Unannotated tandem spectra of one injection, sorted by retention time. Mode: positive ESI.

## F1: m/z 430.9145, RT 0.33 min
Ion m/z,Height
90.9765,1.000
110.9752,0.716
96.9836,0.578
104.9844,0.332
62.9820,0.323
146.9934,0.302
56.9651,0.189
72.9584,0.072

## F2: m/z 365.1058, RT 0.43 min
Ion m/z,Height
56.9412,1.000
54.9839,0.513
88.9765,0.303
152.9741,0.030

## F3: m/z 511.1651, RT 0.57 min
Ion m/z,Height
165.9540,1.000
127.9749,0.766
176.0537,0.707
128.0086,0.683
122.9704,0.649
97.9312,0.527
320.0866,0.495
110.0426,0.486
184.9635,0.485
271.0832,0.444

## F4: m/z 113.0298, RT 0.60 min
Ion m/z,Height
50.0124,1.000
58.9924,0.603
68.9785,0.496
55.9338,0.482
57.9875,0.385
56.9782,0.323
54.0291,0.241
67.9684,0.180

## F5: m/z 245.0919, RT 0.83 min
Ion m/z,Height
91.0341,1.000
65.0241,0.484
77.0214,0.213
78.0228,0.078
92.0365,0.073
51.0122,0.069
103.0319,0.068
110.0371,0.057
68.0365,0.047
82.0505,0.046

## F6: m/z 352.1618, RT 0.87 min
Ion m/z,Height
119.0101,1.000
136.0316,0.836
134.0328,0.248
79.0366,0.208
80.0312,0.185
81.0398,0.156
158.0237,0.148
57.0212,0.111
109.0294,0.109
104.0307,0.109

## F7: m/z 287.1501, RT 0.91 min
Ion m/z,Height
54.0234,1.000
81.0272,0.919
115.0306,0.564
77.0219,0.514
169.0385,0.306
167.0361,0.215
168.0306,0.177
56.0285,0.177
181.0398,0.173
51.0120,0.163

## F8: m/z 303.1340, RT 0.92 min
Ion m/z,Height
115.0242,1.000
140.0187,0.392
167.0377,0.204
205.0435,0.197
61.0030,0.166
195.0597,0.152
206.0520,0.133
154.0354,0.122
56.9172,0.110
142.0401,0.102

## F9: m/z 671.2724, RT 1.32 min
Ion m/z,Height
611.2534,1.000
493.2203,0.880
538.2211,0.782
211.1243,0.765
552.2358,0.746
465.2301,0.670
524.2406,0.663
477.2195,0.640
551.2363,0.639
392.1944,0.558

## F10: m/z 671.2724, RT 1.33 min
Ion m/z,Height
493.0994,1.000
524.0971,0.945
611.0955,0.931
612.0812,0.895
494.0910,0.870
565.1034,0.830
465.0991,0.827
492.1034,0.785
211.0652,0.769
479.1028,0.717

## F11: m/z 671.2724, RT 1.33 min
Ion m/z,Height
466.2397,1.000
229.0989,0.864
223.1243,0.859
465.2408,0.839
552.2512,0.808
551.2423,0.788
525.2644,0.772
551.2679,0.725
255.1197,0.725
491.2639,0.722

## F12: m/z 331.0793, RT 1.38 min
Ion m/z,Height
77.0312,1.000
145.0624,0.926
103.0439,0.857
115.0442,0.797
130.0554,0.796
104.0358,0.579
189.0571,0.535
92.0410,0.525
55.0485,0.515
244.0436,0.515

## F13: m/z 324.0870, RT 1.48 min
Ion m/z,Height
77.0176,1.000
203.0183,0.354
204.0245,0.291
103.0272,0.276
176.0135,0.245
128.0171,0.202
65.0208,0.164
101.0124,0.156
92.0248,0.128
58.0483,0.121

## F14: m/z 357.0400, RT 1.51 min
Ion m/z,Height
189.0404,1.000
200.0308,0.903
188.0325,0.275
77.0261,0.201
201.0369,0.195
163.0289,0.179
187.0241,0.125
190.0417,0.114
229.0298,0.112
105.0152,0.078

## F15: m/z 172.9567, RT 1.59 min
Ion m/z,Height
74.0078,1.000
75.0148,0.159
72.9997,0.117
50.0097,0.035

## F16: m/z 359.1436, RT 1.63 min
Ion m/z,Height
71.0466,1.000
55.0440,0.231
77.0236,0.142
120.9874,0.106
89.0197,0.082
105.0501,0.072
148.9757,0.072
56.0259,0.058
172.9894,0.057
105.0107,0.049

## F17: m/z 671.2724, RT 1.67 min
Ion m/z,Height
539.1648,1.000
540.1694,0.420
597.1665,0.370
553.1819,0.302
480.1608,0.227
598.1713,0.224
611.1782,0.177
406.1244,0.155
255.0827,0.145
554.1848,0.138

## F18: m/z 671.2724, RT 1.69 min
Ion m/z,Height
539.1606,1.000
553.1754,0.529
540.1592,0.404
597.1583,0.383
613.1808,0.344
493.1649,0.212
611.1714,0.202
55.0473,0.186
480.1546,0.178
598.1580,0.172

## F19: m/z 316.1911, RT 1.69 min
Ion m/z,Height
77.0387,1.000
103.0537,0.428
105.0343,0.172
189.0689,0.133
188.0611,0.091
104.0573,0.047
78.0416,0.046
131.0489,0.045
115.0533,0.044
51.0223,0.042

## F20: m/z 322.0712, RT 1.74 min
Ion m/z,Height
77.0295,1.000
51.0178,0.476
165.0487,0.432
89.0276,0.380
116.0353,0.303
101.0262,0.287
128.0328,0.219
115.0410,0.214
75.0132,0.202
102.0236,0.177

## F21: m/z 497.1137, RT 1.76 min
Ion m/z,Height
189.0698,1.000
217.0651,0.695
105.0333,0.515
169.0771,0.503
77.0387,0.248
190.0710,0.152
245.0576,0.141
273.0525,0.136
115.0553,0.117
218.0671,0.108

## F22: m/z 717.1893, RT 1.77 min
Ion m/z,Height
587.1434,1.000
585.1432,0.979
526.1333,0.828
528.1307,0.643
586.1469,0.631
600.1537,0.473
598.1534,0.423
588.1414,0.407
589.1422,0.398
539.1389,0.366

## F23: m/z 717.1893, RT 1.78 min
Ion m/z,Height
600.1518,1.000
585.1440,0.995
587.1441,0.710
526.1325,0.694
586.1473,0.549
599.1520,0.537
602.1508,0.520
541.1366,0.514
598.1526,0.401
601.1549,0.400

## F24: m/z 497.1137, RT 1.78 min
Ion m/z,Height
189.0688,1.000
217.0646,0.754
59.0491,0.435
105.0325,0.359
169.0756,0.316
77.0383,0.219
190.0733,0.200
273.0555,0.194
274.0550,0.135
218.0678,0.126

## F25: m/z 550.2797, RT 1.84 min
Ion m/z,Height
110.0933,1.000
274.0821,0.991
305.0861,0.802
146.0548,0.759
55.0553,0.720
145.0848,0.669
105.0686,0.641
118.0482,0.609
245.1051,0.603
184.1011,0.601

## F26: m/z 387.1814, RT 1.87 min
Ion m/z,Height
105.0572,1.000
77.0292,0.607
79.0446,0.589
103.0413,0.289
91.0442,0.084
106.0597,0.078
80.0472,0.076
65.0299,0.052
78.0329,0.050
51.0165,0.048

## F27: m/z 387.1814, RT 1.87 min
Ion m/z,Height
105.0583,1.000
77.0302,0.562
79.0457,0.516
103.0430,0.331
106.0622,0.086
91.0437,0.077
80.0490,0.052
65.0324,0.040
145.0368,0.038
184.0936,0.036

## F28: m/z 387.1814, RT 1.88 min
Ion m/z,Height
105.0570,1.000
77.0293,0.582
79.0443,0.368
103.0420,0.150
91.0429,0.053
106.0602,0.052
55.0482,0.049
89.0285,0.039
67.0462,0.029
65.0280,0.029

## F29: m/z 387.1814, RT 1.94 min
Ion m/z,Height
105.0585,1.000
77.0300,0.525
79.0459,0.335
103.0423,0.194
106.0618,0.083
91.0447,0.078
80.0482,0.045
78.0329,0.040
104.0464,0.039
93.0594,0.036

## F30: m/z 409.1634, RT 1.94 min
Ion m/z,Height
105.0574,1.000
195.0718,0.817
211.0716,0.801
107.0443,0.508
66.0275,0.489
214.1304,0.417
94.0214,0.375
167.0445,0.343
132.0281,0.302
144.0369,0.296

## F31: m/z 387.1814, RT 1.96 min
Ion m/z,Height
105.0583,1.000
77.0299,0.493
79.0451,0.458
103.0416,0.323
91.0433,0.132
106.0595,0.109
104.0470,0.058
93.0590,0.057
51.0173,0.056
55.0483,0.034

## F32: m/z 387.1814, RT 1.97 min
Ion m/z,Height
105.0578,1.000
79.0454,0.586
77.0299,0.468
103.0422,0.289
91.0431,0.134
106.0604,0.074
104.0471,0.053
51.0170,0.045
53.0317,0.028
61.0187,0.027

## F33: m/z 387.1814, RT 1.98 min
Ion m/z,Height
105.0588,1.000
79.0458,0.760
77.0300,0.543
103.0425,0.177
91.0422,0.128
106.0615,0.118
73.0175,0.041
80.0481,0.040
65.0323,0.037
78.0324,0.034

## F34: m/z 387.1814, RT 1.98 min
Ion m/z,Height
105.0578,1.000
77.0299,0.561
79.0451,0.509
103.0421,0.298
91.0438,0.091
106.0607,0.085
51.0168,0.080
104.0442,0.065
55.0087,0.033
66.0358,0.032

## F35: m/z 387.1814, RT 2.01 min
Ion m/z,Height
105.0884,1.000
77.0523,0.501
79.0683,0.278
103.0720,0.206
51.0324,0.090
91.0702,0.074
106.0911,0.068
78.0574,0.022

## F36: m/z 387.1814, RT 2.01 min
Ion m/z,Height
105.0887,1.000
77.0523,0.527
79.0683,0.414
103.0716,0.279
106.0918,0.092
91.0708,0.074
51.0322,0.056
78.0553,0.051
55.0269,0.029
57.0797,0.026

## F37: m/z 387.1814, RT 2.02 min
Ion m/z,Height
105.0880,1.000
77.0523,0.580
79.0683,0.434
103.0733,0.285
78.0564,0.150
106.0903,0.131
80.0684,0.073
65.0506,0.051
51.0315,0.048
91.0693,0.044

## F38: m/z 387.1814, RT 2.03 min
Ion m/z,Height
105.0582,1.000
77.0296,0.459
79.0443,0.349
103.0423,0.329
106.0606,0.125
78.0315,0.061
55.0113,0.053
80.0474,0.048
65.0316,0.044
51.0174,0.033

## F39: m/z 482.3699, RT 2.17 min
Ion m/z,Height
57.0102,1.000
59.0241,0.665
77.0045,0.101
81.0359,0.066
49.9951,0.062
105.0267,0.060
224.9488,0.053
55.0323,0.052
210.9723,0.052
143.9919,0.050

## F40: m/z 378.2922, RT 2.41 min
Ion m/z,Height
167.0021,1.000
184.0211,0.656
168.0091,0.475
55.0310,0.367
107.0138,0.321
93.0173,0.229
183.0154,0.146
92.0098,0.117
195.0098,0.106
80.0159,0.097

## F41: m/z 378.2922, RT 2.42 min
Ion m/z,Height
167.0050,1.000
184.0241,0.659
168.0096,0.557
55.0318,0.294
93.0191,0.275
107.0162,0.251
119.0122,0.185
183.0157,0.155
108.0220,0.103
169.0139,0.096

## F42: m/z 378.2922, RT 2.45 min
Ion m/z,Height
167.0728,1.000
184.0998,0.554
168.0795,0.403
55.0543,0.326
93.0568,0.261
107.0600,0.237
183.0909,0.130
185.1035,0.126
195.0909,0.105
92.0490,0.105

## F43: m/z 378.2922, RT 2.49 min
Ion m/z,Height
167.1019,1.000
168.1108,0.567
184.1304,0.538
55.0635,0.456
107.0788,0.277
183.1229,0.214
93.0724,0.146
185.1362,0.129
81.0725,0.115
120.0988,0.102

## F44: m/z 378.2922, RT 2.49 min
Ion m/z,Height
167.1018,1.000
184.1305,0.819
168.1094,0.584
107.0791,0.315
55.0640,0.217
119.0790,0.191
93.0732,0.187
185.1351,0.181
183.1220,0.166
92.0630,0.160

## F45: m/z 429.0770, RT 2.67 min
Ion m/z,Height
373.0845,1.000
289.1004,0.739
316.0875,0.655
344.0818,0.622
374.0897,0.470
287.0864,0.279
317.0940,0.235
290.1044,0.204
345.0914,0.198
346.0950,0.130

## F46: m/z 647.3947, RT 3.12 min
Ion m/z,Height
69.0316,1.000
219.0870,0.669
197.1023,0.576
139.0659,0.503
401.2560,0.503
196.1754,0.462
105.0761,0.410
408.2660,0.397
232.0972,0.343
250.1444,0.332

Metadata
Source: Antarctic bacteria
Instrument: Agilent QTOF
Medium: YES
Title: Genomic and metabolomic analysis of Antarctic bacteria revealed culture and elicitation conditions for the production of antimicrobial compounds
